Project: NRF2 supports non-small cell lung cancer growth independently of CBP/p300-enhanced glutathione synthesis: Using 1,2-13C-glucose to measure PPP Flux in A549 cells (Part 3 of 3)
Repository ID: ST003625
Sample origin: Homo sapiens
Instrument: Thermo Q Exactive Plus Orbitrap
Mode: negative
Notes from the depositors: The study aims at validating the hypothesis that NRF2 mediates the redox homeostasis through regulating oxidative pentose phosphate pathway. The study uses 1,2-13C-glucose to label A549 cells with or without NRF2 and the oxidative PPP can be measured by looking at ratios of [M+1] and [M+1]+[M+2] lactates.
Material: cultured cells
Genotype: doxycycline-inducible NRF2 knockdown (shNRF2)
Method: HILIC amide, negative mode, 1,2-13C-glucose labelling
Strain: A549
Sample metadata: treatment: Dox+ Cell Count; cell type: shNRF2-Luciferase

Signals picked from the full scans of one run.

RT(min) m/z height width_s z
4.74 222.936 2.6e6 2 -
4.74 134.036 1.6e6 1 -
4.74 124.041 1.4e6 2 -
4.74 182.943 2.0e6 2 -
4.74 296.895 7.0e5 3 -
4.74 91.030 6.0e5 3 -
4.74 189.040 1.1e6 2 -
4.74 337.906 4.4e5 2 -
4.74 316.910 3.9e5 2 -
4.75 412.883 2.4e6 2 -
4.75 532.841 9.5e5 2 -
4.75 563.124 7.8e5 1 -
4.75 140.986 6.7e5 1 -
4.75 170.997 3.3e6 3 -
4.75 278.950 2.0e6 1 -
4.75 334.880 1.5e6 3 -
4.75 209.009 1.5e6 2 -
4.75 178.939 1.2e6 2 -
4.75 234.028 8.0e5 2 -
4.75 427.007 4.4e5 1 -
4.75 356.862 3.5e5 2 -
4.76 158.925 2.5e6 2 -
4.76 196.950 1.5e6 3 -
4.76 134.046 1.5e6 7 -
4.76 236.902 1.4e6 3 -
4.76 318.047 7.1e5 4 -
4.76 414.846 6.5e5 2 -
4.76 321.088 4.3e5 2 -
4.76 276.895 3.9e5 2 -
4.76 232.022 3.4e5 2 -
4.76 512.823 2.9e5 2 -
4.76 254.913 3.5e6 4 -
4.76 236.957 8.5e5 4 -
4.76 230.015 5.9e5 3 -
4.76 238.964 5.3e5 4 -
4.76 114.935 4.7e5 3 -
4.76 67.565 4.3e5 2 -
4.76 320.055 3.3e5 4 -
4.76 327.992 2.9e5 3 -
4.76 67.676 2.8e5 2 -
4.77 138.979 1.7e6 4 -
4.77 377.114 1.3e6 3 1
4.77 406.005 8.1e5 2 -
4.77 407.009 5.0e5 2 -
4.77 629.060 3.7e5 2 -
4.77 67.342 2.9e5 2 -
4.77 195.950 2.8e5 2 -
4.77 261.029 2.8e6 2 1
4.77 402.995 2.6e6 2 -
4.77 379.121 1.6e6 2 1
4.77 403.999 1.5e6 2 -
4.77 630.063 1.2e6 2 -
4.77 405.002 9.4e5 2 -
4.77 429.058 6.9e5 2 1
4.77 134.036 6.6e5 4 -
4.77 91.030 6.1e5 1 -
4.77 359.006 6.0e5 2 -
4.77 628.057 4.4e5 2 -
4.77 225.004 3.7e5 4 -
4.77 199.170 3.1e5 5 -
4.77 68.012 2.9e5 2 -
4.78 130.086 2.6e6 5 -
4.78 266.968 2.0e6 4 -
4.78 304.540 1.7e6 2 -
4.78 268.974 1.4e6 4 -
4.78 67.566 1.1e6 2 -
4.78 302.534 1.1e6 2 -
4.78 305.544 1.1e6 2 2
4.78 303.035 9.6e5 2 -
4.78 259.022 9.6e5 3 -
4.78 631.067 9.1e5 2 -
4.78 632.070 8.9e5 2 1
4.78 67.677 7.3e5 2 -
4.78 67.789 7.0e5 2 -
4.78 67.900 4.5e5 1 -
4.78 306.547 3.6e5 1 -
4.78 67.454 3.2e5 2 -
4.78 274.042 3.2e5 2 -
4.78 636.218 2.9e5 2 -
4.78 303.537 2.7e6 2 -
4.78 304.039 2.0e6 2 -
4.78 305.044 1.2e6 8 1
4.78 131.034 4.5e5 4 -
4.78 243.098 3.7e5 2 -
4.79 261.038 1.0e6 2 -
4.79 263.045 8.0e5 2 -
4.79 144.904 5.2e5 2 -
4.79 275.045 4.1e5 3 -
4.79 120.021 3.4e5 4 -
4.79 306.077 1.1e6 5 1
4.79 171.040 6.2e5 2 -
4.79 175.946 5.8e5 5 -
4.79 249.977 4.8e5 11 -
4.79 761.083 4.0e5 2 -
4.80 540.054 2.2e6 2 -
4.80 541.058 1.6e6 2 -
4.80 542.061 1.4e6 2 -
4.80 663.106 1.3e6 2 -
4.80 665.113 1.1e6 2 -
4.80 353.030 1.1e6 3 1
4.80 165.040 1.0e6 4 -
4.80 166.043 8.4e5 5 -
4.80 203.014 4.5e5 3 -
4.80 269.978 3.6e5 3 -
4.80 762.086 3.2e5 2 -
4.80 302.056 3.4e6 2 -
4.80 197.057 2.3e6 4 1
4.80 300.049 2.2e6 2 1
4.80 662.103 1.7e6 2 -
4.80 198.983 1.5e6 4 -
4.80 543.064 1.3e6 2 -
4.80 664.109 1.2e6 2 -
4.80 400.033 1.1e6 2 1
4.80 544.068 1.0e6 2 -
4.80 666.116 9.8e5 2 1
4.80 304.063 9.3e5 2 -
4.80 398.026 6.9e5 2 -
4.80 545.071 6.3e5 2 1
4.80 760.080 5.0e5 2 -
4.80 357.104 4.0e5 3 -
4.80 103.002 3.8e5 19 -
4.80 199.001 3.4e5 3 -
4.80 174.040 3.4e5 4 -
4.80 172.000 3.3e5 3 -
4.80 161.045 3.0e5 15 -
4.80 61.017 4.5e6 1 -
4.80 195.050 1.5e6 4 -
4.80 116.071 1.5e6 16 1
4.80 197.894 1.3e6 5 -
4.80 163.024 7.3e5 5 -
4.80 164.011 3.7e5 4 -
4.80 142.016 3.6e5 1 -
4.81 135.029 2.6e6 3 -
4.81 317.099 2.2e6 2 1
4.81 134.046 1.8e6 11 -
4.81 352.046 1.0e6 2 1
4.81 193.035 8.5e5 4 -
4.81 74.024 7.5e5 18 -
4.81 263.027 4.8e5 2 -
4.81 90.018 4.8e5 4 -
4.81 415.077 4.6e5 2 -
4.81 147.029 4.3e5 4 -
4.81 268.916 3.5e5 3 -
4.81 145.013 3.1e5 4 -
4.81 61.987 3.0e6 3 -
4.81 388.066 6.6e5 1 -
4.81 233.078 6.4e5 3 -
4.81 135.020 6.3e5 2 -
4.81 308.056 5.0e5 2 -
4.81 192.022 4.5e5 6 -
4.81 198.893 4.2e5 5 -
4.81 274.872 2.9e5 3 -
4.81 252.952 2.9e5 6 -
4.82 178.884 1.4e6 6 -
4.82 114.932 5.9e5 2 -
4.82 181.044 5.2e5 8 -
4.82 143.020 4.2e5 16 -
4.82 390.073 3.3e5 1 -
4.83 337.035 6.7e5 4 -
4.83 613.140 4.8e5 2 1
4.83 196.074 4.0e5 4 -
4.83 168.042 3.1e5 3 -
4.83 473.082 1.3e6 2 1
4.83 417.028 1.2e6 2 1
4.83 475.088 9.5e5 2 1
4.83 615.147 3.3e5 2 1
4.83 225.099 2.9e5 2 -
4.84 130.086 2.7e6 8 -
4.84 322.045 1.0e6 3 1
4.84 443.017 9.5e5 3 1
4.84 566.124 8.8e5 4 -
4.84 405.074 8.4e5 2 -
4.84 226.035 8.3e5 2 1
4.84 91.030 8.2e5 3 -
4.84 286.070 3.3e5 3 -
4.84 128.034 3.3e6 2 1
4.84 307.097 3.1e6 2 1
4.84 146.045 2.5e6 2 1
4.84 289.087 1.3e6 2 1
4.84 443.071 9.4e5 3 1
4.84 282.558 6.8e5 3 2
4.84 90.046 5.0e5 13 -
4.84 75.771 4.9e5 2 -
4.84 521.020 3.6e5 2 -
4.84 389.042 3.3e5 3 -
4.84 241.083 3.3e5 2 -
4.84 568.130 2.9e5 3 -
4.84 96.008 3.8e6 2 1
4.84 325.065 3.4e6 2 1
4.84 607.175 2.7e6 2 1
4.84 423.043 1.2e6 2 1
4.84 102.055 1.0e6 5 -
4.84 445.078 6.4e5 3 1
4.84 445.024 4.6e5 2 -
4.85 403.009 4.0e6 3 1
4.85 387.045 8.9e5 2 -
4.85 565.120 3.0e5 2 -
4.85 465.085 2.9e5 2 -
4.85 567.126 2.8e5 4 -
4.85 265.043 6.1e5 3 -
